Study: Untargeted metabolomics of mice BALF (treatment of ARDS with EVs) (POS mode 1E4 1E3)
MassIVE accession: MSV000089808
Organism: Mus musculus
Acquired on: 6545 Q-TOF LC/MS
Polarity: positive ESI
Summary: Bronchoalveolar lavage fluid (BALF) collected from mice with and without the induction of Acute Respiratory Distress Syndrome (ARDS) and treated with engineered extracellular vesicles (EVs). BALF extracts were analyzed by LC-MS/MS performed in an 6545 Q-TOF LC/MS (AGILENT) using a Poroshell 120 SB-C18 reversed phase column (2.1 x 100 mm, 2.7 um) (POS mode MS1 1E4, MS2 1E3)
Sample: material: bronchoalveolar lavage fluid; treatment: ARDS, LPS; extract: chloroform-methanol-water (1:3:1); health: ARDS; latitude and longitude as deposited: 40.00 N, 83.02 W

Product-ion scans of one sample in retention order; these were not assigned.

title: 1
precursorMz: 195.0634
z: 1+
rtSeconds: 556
ions:
  67.053: 301
  82.064: 146
  84.959: 999
  85.007: 12
  86.044: 78
  109.047: 56
  121.066: 168
  133.021: 172
  135.078: 299
  135.119: 19
  144.937: 77
  147.022: 110
  148.955: 48
  160.961: 160
  167.065: 94
  176.911: 218

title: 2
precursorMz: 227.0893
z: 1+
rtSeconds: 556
ions:
  58.963: 141
  84.959: 999
  99.042: 98
  99.080: 99
  105.054: 221
  130.946: 75
  136.927: 106
  141.048: 62
  146.962: 129
  148.957: 169
  149.030: 54
  151.059: 32
  160.896: 37
  176.958: 101
  179.055: 91
  180.917: 185
  194.867: 49
  194.937: 99
  195.038: 157
  196.898: 229
  204.233: 43
  208.957: 282

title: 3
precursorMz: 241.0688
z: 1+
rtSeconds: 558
ions:
  57.069: 999
  67.056: 601
  84.959: 218
  92.951: 549
  101.057: 474
  113.059: 303
  134.055: 311
  147.050: 294
  172.931: 214
  172.954: 322
  177.031: 306
  181.896: 691
  188.943: 471
  190.941: 321
  190.964: 468
  191.089: 234
  196.108: 637
  199.906: 328
  204.914: 254
  208.879: 321
  209.116: 221
  241.071: 254

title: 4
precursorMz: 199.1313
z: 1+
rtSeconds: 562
ions:
  84.959: 385
  84.996: 18
  105.035: 244
  120.953: 601
  120.994: 17
  134.937: 250
  134.954: 48
  136.988: 64
  139.972: 26
  180.042: 175
  187.007: 80
  199.132: 999

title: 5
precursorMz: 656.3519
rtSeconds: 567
ions:
  558.325: 105
  592.759: 142
  611.160: 125
  613.346: 64
  621.797: 141
  639.223: 79
  645.885: 148
  647.531: 80
  647.704: 73
  648.074: 145
  648.281: 143
  649.136: 144
  652.886: 143
  653.307: 113
  653.941: 150
  654.099: 152
  654.283: 67
  654.358: 153
  654.464: 151
  654.534: 103
  654.830: 152
  656.349: 999

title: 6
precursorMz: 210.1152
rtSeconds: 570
ions:
  84.961: 40
  110.105: 31
  161.904: 67
  166.943: 37
  177.956: 15
  178.087: 46
  178.884: 46
  178.911: 6
  180.071: 153
  180.124: 8
  192.938: 25
  192.963: 25
  210.115: 999

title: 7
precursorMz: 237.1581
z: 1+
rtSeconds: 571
ions:
  131.083: 59
  147.106: 36
  162.992: 138
  163.019: 22
  163.899: 53
  166.956: 68
  182.924: 17
  184.075: 56
  186.936: 70
  192.941: 26
  201.884: 68
  205.063: 42
  219.004: 114
  220.977: 26
  237.157: 999

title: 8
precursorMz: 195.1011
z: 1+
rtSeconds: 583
ions:
  79.090: 34
  81.031: 177
  84.961: 999
  118.946: 81
  133.114: 17
  142.948: 67
  144.940: 191
  144.956: 139
  145.000: 13
  148.955: 44
  150.870: 19
  174.975: 143
  195.100: 224

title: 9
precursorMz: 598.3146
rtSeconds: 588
ions:
  83.049: 64
  197.113: 23
  333.208: 38
  475.523: 65
  555.706: 102
  568.680: 52
  570.489: 101
  570.549: 21
  576.199: 100
  580.227: 65
  580.263: 79
  580.421: 104
  581.421: 23
  593.094: 49
  594.171: 112
  594.238: 25
  594.613: 24
  595.138: 102
  595.291: 100
  595.792: 53
  595.942: 102
  598.317: 999

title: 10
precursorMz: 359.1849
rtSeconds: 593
ions:
  185.111: 6
  193.121: 15
  239.754: 15
  322.177: 8
  327.013: 20
  351.205: 90
  359.185: 999

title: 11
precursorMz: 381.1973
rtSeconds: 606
ions:
  82.980: 21
  188.105: 18
  217.043: 7
  303.124: 15
  334.961: 17
  373.215: 38
  381.197: 999

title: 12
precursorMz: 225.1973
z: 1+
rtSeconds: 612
ions:
  84.959: 493
  121.065: 348
  127.096: 26
  139.038: 589
  143.116: 495
  143.176: 34
  155.117: 472
  160.943: 220
  160.980: 215
  181.032: 380
  192.932: 58
  225.194: 999

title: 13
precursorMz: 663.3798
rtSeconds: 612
ions:
  199.104: 51
  570.205: 49
  624.129: 49
  643.841: 50
  647.043: 50
  652.344: 50
  652.560: 52
  653.111: 50
  654.175: 49
  656.536: 49
  660.037: 110
  660.480: 50
  660.758: 82
  660.850: 60
  661.112: 56
  661.216: 100
  661.309: 67
  661.482: 53
  661.574: 53
  661.664: 109
  661.848: 54
  663.384: 999

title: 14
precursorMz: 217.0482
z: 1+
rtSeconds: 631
ions:
  88.955: 463
  111.117: 213
  123.057: 999
  123.091: 55
  123.113: 59
  143.090: 519
  147.912: 280
  152.976: 189
  156.896: 51
  165.012: 76
  174.104: 279
  174.125: 124
  179.071: 63
  180.913: 373
  185.031: 679
  185.063: 284
  189.046: 665
  189.093: 25
  198.161: 67

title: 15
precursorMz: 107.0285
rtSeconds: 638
ions:
  74.931: 125
  75.001: 210
  75.066: 8
  75.954: 28
  77.004: 57
  77.016: 109
  79.053: 24
  89.020: 173
  89.069: 8
  97.953: 97
  107.029: 999

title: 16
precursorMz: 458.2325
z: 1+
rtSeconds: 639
ions:
  79.106: 40
  107.085: 207
  133.086: 195
  189.042: 71
  193.121: 210
  233.073: 75
  233.735: 82
  277.096: 209
  277.324: 20
  321.127: 129
  348.674: 63
  365.151: 82
  370.673: 181
  392.192: 454
  392.280: 8
  441.175: 15
  442.314: 37
  450.233: 37
  458.226: 999

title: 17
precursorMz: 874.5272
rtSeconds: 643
ions:
  762.860: 463
  769.119: 433
  795.995: 463
  815.521: 465
  823.338: 463
  843.787: 480
  849.720: 465
  857.717: 464
  858.137: 476
  866.324: 486
  870.502: 483
  871.426: 477
  871.614: 464
  872.078: 496
  872.246: 999
  872.305: 749
  872.575: 884
  872.614: 664
  872.899: 886
  872.940: 628

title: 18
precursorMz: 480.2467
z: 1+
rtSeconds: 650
ions:
  89.058: 122
  95.087: 136
  102.068: 210
  124.078: 251
  233.072: 243
  237.078: 81
  277.099: 77
  338.209: 76
  348.156: 39
  409.183: 139
  412.182: 133
  414.194: 120
  414.695: 143
  435.392: 354
  436.724: 76
  458.197: 153
  458.229: 448
  458.725: 82
  458.752: 35
  463.244: 36
  471.250: 117
  480.248: 999

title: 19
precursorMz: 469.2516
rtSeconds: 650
ions:
  89.060: 23
  346.769: 17
  405.197: 11
  416.232: 19
  437.836: 7
  444.888: 6
  461.266: 128
  467.435: 6
  469.253: 999

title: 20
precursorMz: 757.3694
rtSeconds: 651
ions:
  601.682: 388
  706.108: 384
  719.644: 386
  738.927: 383
  752.659: 403
  752.862: 749
  753.280: 426
  754.172: 405
  754.399: 571
  754.664: 388
  754.749: 502
  754.813: 470
  754.923: 772
  755.028: 515
  755.097: 479
  755.178: 481
  755.265: 573
  755.368: 953
  755.474: 871
  755.582: 510
  755.713: 999
  755.847: 535

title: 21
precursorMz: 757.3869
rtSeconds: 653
ions:
  479.920: 54
  615.278: 53
  687.318: 54
  698.778: 53
  717.680: 49
  727.383: 53
  743.320: 54
  747.469: 53
  748.130: 54
  751.453: 53
  751.823: 52
  751.928: 54
  752.865: 53
  753.658: 54
  754.433: 107
  754.524: 80
  755.194: 105
  755.337: 67
  755.459: 113
  755.568: 75
  755.681: 70
  757.384: 999

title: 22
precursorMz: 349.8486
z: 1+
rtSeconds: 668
ions:
  60.053: 18
  85.014: 56
  89.057: 46
  103.074: 58
  166.087: 70
  188.094: 19
  196.085: 119
  196.121: 13
  201.176: 33
  209.172: 51
  210.152: 158
  240.117: 79
  247.137: 53
  277.093: 52
  284.150: 52
  287.726: 102
  300.206: 96
  306.145: 55
  321.131: 55
  326.271: 41
  345.417: 17
  349.848: 999

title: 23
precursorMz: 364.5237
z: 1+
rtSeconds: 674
ions:
  67.013: 298
  89.060: 999
  144.078: 128
  177.116: 394
  196.079: 87
  263.107: 319
  268.149: 115
  271.124: 231
  303.108: 428
  306.152: 373
  310.318: 72
  314.878: 188
  315.163: 305
  321.121: 125
  322.122: 340
  349.849: 205

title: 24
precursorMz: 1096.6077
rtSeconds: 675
ions:
  659.688: 11
  706.582: 54
  749.441: 19
  756.259: 40
  789.531: 21
  839.712: 53
  871.202: 43
  916.748: 52
  938.603: 53
  1031.800: 54
  1031.853: 72
  1075.831: 14
  1076.850: 54
  1084.774: 53
  1091.902: 13
  1094.022: 46
  1094.409: 54
  1094.586: 30
  1094.640: 61
  1094.890: 106
  1095.048: 65
  1096.614: 999

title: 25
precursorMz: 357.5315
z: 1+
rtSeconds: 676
ions:
  64.009: 221
  86.020: 377
  89.061: 999
  108.032: 203
  131.062: 429
  133.087: 192
  144.068: 88
  152.059: 757
  174.072: 339
  188.088: 48
  196.087: 293
  232.118: 82
  233.065: 99
  240.112: 341
  249.115: 114
  254.208: 67
  255.209: 101
  263.101: 87
  277.093: 90
  306.146: 49
  321.122: 171
  321.866: 43

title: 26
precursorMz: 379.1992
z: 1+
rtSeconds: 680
ions:
  89.060: 62
  111.043: 22
  133.084: 10
  144.077: 22
  189.041: 32
  191.040: 24
  218.095: 45
  233.069: 102
  249.114: 39
  259.089: 14
  262.124: 43
  265.164: 16
  277.095: 56
  284.140: 99
  321.118: 14
  328.161: 84
  379.197: 999

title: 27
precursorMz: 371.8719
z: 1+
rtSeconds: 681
ions:
  64.007: 420
  89.058: 825
  111.058: 408
  130.048: 433
  131.060: 999
  133.088: 122
  134.088: 172
  152.059: 514
  174.075: 620
  175.050: 57
  175.083: 189
  196.086: 589
  205.092: 265
  233.068: 124
  248.103: 72
  262.126: 300
  277.102: 98
  284.135: 115
  307.203: 116
  314.143: 78
  337.162: 51
  365.153: 108

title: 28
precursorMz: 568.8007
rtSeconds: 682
ions:
  133.088: 11
  467.749: 31
  497.059: 18
  516.367: 21
  520.562: 9
  538.327: 80
  538.825: 57
  553.312: 20
  563.217: 30
  566.482: 38
  568.801: 999

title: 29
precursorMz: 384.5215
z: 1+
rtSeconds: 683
ions:
  89.059: 999
  97.063: 277
  105.030: 476
  125.061: 537
  131.071: 491
  138.031: 805
  144.080: 320
  170.151: 410
  174.075: 415
  182.056: 518
  199.094: 194
  254.138: 306
  263.110: 291
  271.172: 295
  294.247: 273
  295.067: 223
  302.123: 404
  310.859: 508
  338.901: 204
  350.175: 209
  369.841: 831
  375.201: 215

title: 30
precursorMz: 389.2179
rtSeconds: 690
ions:
  80.056: 27
  89.060: 94
  124.082: 22
  133.086: 99
  144.077: 45
  155.066: 35
  155.101: 31
  166.084: 28
  177.113: 33
  188.091: 36
  221.119: 38
  221.140: 57
  232.131: 21
  243.152: 153
  265.165: 138
  279.814: 25
  279.843: 25
  287.176: 24
  309.188: 37
  315.152: 16
  384.705: 27
  389.221: 999
